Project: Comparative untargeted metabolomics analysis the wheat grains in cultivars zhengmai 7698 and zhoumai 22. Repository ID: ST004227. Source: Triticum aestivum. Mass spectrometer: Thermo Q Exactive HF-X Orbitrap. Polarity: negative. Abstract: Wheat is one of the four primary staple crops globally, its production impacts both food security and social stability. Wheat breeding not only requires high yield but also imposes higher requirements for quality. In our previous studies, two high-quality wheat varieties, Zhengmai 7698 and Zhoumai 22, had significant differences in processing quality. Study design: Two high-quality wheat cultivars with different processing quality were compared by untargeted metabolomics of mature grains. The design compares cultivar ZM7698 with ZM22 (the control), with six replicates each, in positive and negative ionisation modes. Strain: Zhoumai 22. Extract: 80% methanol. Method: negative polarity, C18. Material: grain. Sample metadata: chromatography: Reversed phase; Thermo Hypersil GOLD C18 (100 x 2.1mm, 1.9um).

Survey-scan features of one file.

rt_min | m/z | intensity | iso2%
0.51 | 181.0500 | 2.1e6 | -
0.52 | 207.0506 | 7.7e6 | -
0.52 | 180.8989 | 6.2e6 | -
0.52 | 258.9161 | 6.0e6 | -
0.52 | 388.8741 | 5.8e6 | -
0.52 | 231.9315 | 5.6e6 | -
0.52 | 141.0183 | 3.3e6 | -
0.52 | 125.0233 | 2.9e6 | -
0.52 | 136.9087 | 2.6e6 | -
0.52 | 151.0391 | 2.5e6 | -
0.52 | 240.9107 | 2.4e6 | -
0.52 | 362.8741 | 2.1e6 | -
0.52 | 182.8959 | 2.1e6 | -
0.52 | 188.9325 | 2.0e6 | -
0.52 | 128.8770 | 1.9e6 | -
0.52 | 181.0710 | 1.8e6 | -
0.52 | 131.0339 | 1.7e6 | -
0.52 | 134.0462 | 1.6e6 | -
0.52 | 138.8591 | 1.5e6 | -
0.52 | 103.9191 | 1.4e6 | -
0.52 | 336.8584 | 1.4e6 | -
0.52 | 150.9471 | 1.4e6 | -
0.52 | 333.8948 | 1.3e6 | -
0.52 | 170.8701 | 3.1e6 | -
0.52 | 172.8672 | 1.8e6 | -
0.53 | 221.9465 | 4.2e6 | -
0.53 | 126.8799 | 3.1e6 | -
0.53 | 150.9819 | 2.8e6 | -
0.53 | 192.9928 | 1.9e6 | -
0.53 | 322.8868 | 1.7e6 | -
0.53 | 115.9195 | 6.4e6 | -
0.53 | 206.9722 | 5.1e6 | -
0.53 | 110.9746 | 4.7e6 | -
0.53 | 178.9483 | 4.3e6 | -
0.53 | 152.9776 | 4.3e6 | -
0.53 | 117.9275 | 2.8e6 | -
0.53 | 228.9597 | 2.1e6 | -
0.53 | 230.9556 | 1.8e6 | -
0.53 | 130.9431 | 1.7e6 | -
0.53 | 246.8862 | 1.5e6 | -
